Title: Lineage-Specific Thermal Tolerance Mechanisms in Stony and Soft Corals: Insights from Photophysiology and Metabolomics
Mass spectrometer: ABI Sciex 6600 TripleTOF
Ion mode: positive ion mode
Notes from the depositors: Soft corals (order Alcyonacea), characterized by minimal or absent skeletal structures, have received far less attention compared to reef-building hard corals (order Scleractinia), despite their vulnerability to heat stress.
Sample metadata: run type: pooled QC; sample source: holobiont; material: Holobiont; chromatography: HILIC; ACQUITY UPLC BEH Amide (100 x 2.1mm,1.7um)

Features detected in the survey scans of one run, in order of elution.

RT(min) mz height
3.55 695.325 2.1e6
3.55 247.093 1.5e6
3.55 277.017 1.2e6
3.55 101.107 1.2e6
3.55 350.973 1.1e6
3.56 351.253 2.9e6
3.56 666.456 2.8e6
3.56 294.229 2.6e6
3.56 220.013 1.3e6
3.56 200.980 1.2e6
3.57 98.975 1.1e7
3.57 404.166 3.9e6
3.58 116.107 5.8e6
3.59 246.097 3.1e6
3.59 112.062 2.7e6
3.59 360.274 1.7e6
3.59 214.071 1.6e6
3.60 142.098 2.0e6
3.60 170.048 1.3e6
3.60 101.060 1.2e6
3.60 471.416 1.2e6
3.61 382.281 9.5e6
3.61 180.150 2.9e6
3.61 570.193 2.2e6
3.63 457.400 4.3e6
3.63 349.237 1.7e6
3.63 695.325 1.4e6
3.64 566.382 1.0e7
3.64 594.364 1.8e6
3.64 697.341 1.8e6
3.64 241.119 1.5e6
3.64 205.082 1.3e6
3.64 467.385 1.2e6
3.64 135.015 1.0e6
3.65 137.082 1.4e6
3.65 178.109 1.3e6
3.66 258.145 5.7e6
3.66 425.374 4.6e6
3.66 351.287 3.2e6
3.66 465.366 2.4e6
3.66 199.071 2.0e6
3.66 525.375 1.6e6
3.66 303.119 1.4e6
3.66 541.353 1.3e6
3.66 407.363 1.2e6
3.67 453.209 1.3e7
3.67 98.975 1.2e7
3.67 552.366 2.7e6
3.67 441.369 2.2e6
3.67 180.102 1.2e6
3.68 429.369 1.4e7
3.68 176.128 3.8e6
3.68 411.358 1.1e6
3.69 215.053 9.4e6
3.69 212.176 3.8e6
3.69 218.118 1.4e6
3.70 260.186 1.4e7
3.70 160.037 3.6e6
3.70 464.358 2.6e6
3.70 538.351 2.2e6
3.70 196.108 1.5e6
3.71 94.065 3.0e6
3.71 247.167 2.2e6
3.71 184.119 1.4e6
3.73 397.342 3.8e6
3.73 252.134 2.6e6
3.73 242.150 2.6e6
3.73 215.139 2.2e6
3.73 190.123 1.9e6
3.73 437.335 1.9e6
3.73 207.149 1.6e6
3.73 291.070 1.6e6
3.73 497.344 1.1e6
3.74 172.097 1.5e7
3.74 455.177 3.8e6
3.74 368.193 2.3e6
3.74 158.129 1.9e6
3.75 337.095 4.5e6
3.75 190.108 4.4e6
3.75 232.142 3.8e6
3.75 214.119 2.2e6
3.75 253.127 1.4e6
3.76 98.975 1.2e7
3.76 401.337 8.0e6
3.78 262.092 7.4e6
3.78 154.050 1.6e6
3.78 402.285 1.5e6
3.79 124.024 1.2e7
3.79 84.081 9.3e6
3.79 162.113 6.3e6
3.79 162.058 3.3e6
3.79 388.219 1.8e6
3.80 137.046 3.6e6
3.80 152.057 2.5e6
3.80 467.160 1.7e6
3.81 304.132 9.3e6
3.81 439.194 3.4e6
3.81 428.264 1.7e6
3.81 182.115 1.7e6
3.82 100.112 4.4e6
3.82 436.327 3.7e6
3.82 170.140 3.1e6
3.82 168.077 1.4e6
3.84 140.082 1.2e7
3.85 184.064 7.0e6
3.85 158.118 3.4e6
3.85 114.091 1.3e6
3.85 406.716 1.1e6
3.86 175.109 4.4e6
3.87 212.068 5.7e6
3.87 83.060 5.4e6
3.87 272.080 4.2e6
3.87 369.199 3.2e6
3.87 366.194 2.2e6
3.87 256.103 1.9e6
3.87 98.097 1.7e6
3.87 188.128 1.5e6
3.87 313.107 1.5e6
3.87 127.063 1.4e6
3.87 343.245 1.1e6
3.88 368.265 1.0e7
3.88 154.053 3.5e6
3.88 330.214 2.5e6
3.88 680.285 2.0e6
3.88 384.177 1.9e6
3.88 562.374 1.9e6
3.88 232.165 1.7e6
3.88 433.182 1.5e6
3.88 265.154 1.0e6
3.89 337.321 3.1e6
3.90 100.112 5.2e6
3.90 252.232 3.3e6
3.90 128.082 1.2e6
3.91 295.122 2.2e6
3.91 227.066 1.4e6
3.92 172.097 1.5e6
3.92 444.259 1.4e6
3.92 259.093 1.1e6
3.93 98.975 1.3e7
3.93 226.144 5.6e6
3.95 162.055 1.3e6
3.96 158.118 1.3e7
3.96 98.071 5.8e6
3.96 99.055 5.3e6
3.96 512.335 2.2e6
3.98 83.060 7.2e6
3.98 266.036 1.2e6
3.99 387.123 9.7e6
3.99 190.051 8.2e6
3.99 290.171 8.0e6
3.99 206.025 4.0e6
3.99 242.117 2.7e6
3.99 586.192 1.2e6
3.99 280.070 1.1e6
3.99 257.128 1.1e6
4.00 236.035 1.6e7
4.00 584.195 9.3e6
4.00 256.133 7.5e6
4.00 365.141 4.9e6
4.00 433.108 4.5e6
4.00 377.135 3.5e6
4.00 355.153 3.4e6
4.00 296.048 3.1e6
4.00 337.074 2.7e6
4.00 321.097 2.0e6
4.00 630.180 1.8e6
4.00 298.080 1.6e6
4.00 314.058 1.5e6
4.00 574.207 1.5e6
4.00 229.129 1.2e6
4.00 217.979 1.2e6
4.01 414.202 9.9e6
4.01 328.212 1.1e6
4.02 144.066 1.3e7
4.02 176.092 5.7e6
4.02 180.063 5.0e6
4.02 374.203 4.5e6
4.02 150.077 2.9e6
4.02 218.127 2.8e6
4.02 196.037 1.7e6
4.02 200.103 1.4e6
4.02 216.134 1.1e6
4.03 351.301 5.3e6
4.03 367.212 4.9e6
4.03 412.353 4.6e6
4.03 239.114 3.6e6
4.03 402.249 1.7e6
4.04 124.087 4.5e6
4.04 144.102 1.6e6
4.06 98.975 1.5e7
4.06 114.103 8.4e6
4.06 112.087 7.9e6
4.06 100.076 4.1e6
4.06 303.166 3.7e6
4.06 380.363 2.2e6
4.07 327.214 1.6e7
4.07 171.137 1.3e7
4.07 343.245 3.1e6
4.07 313.198 3.0e6
4.07 72.081 1.7e6
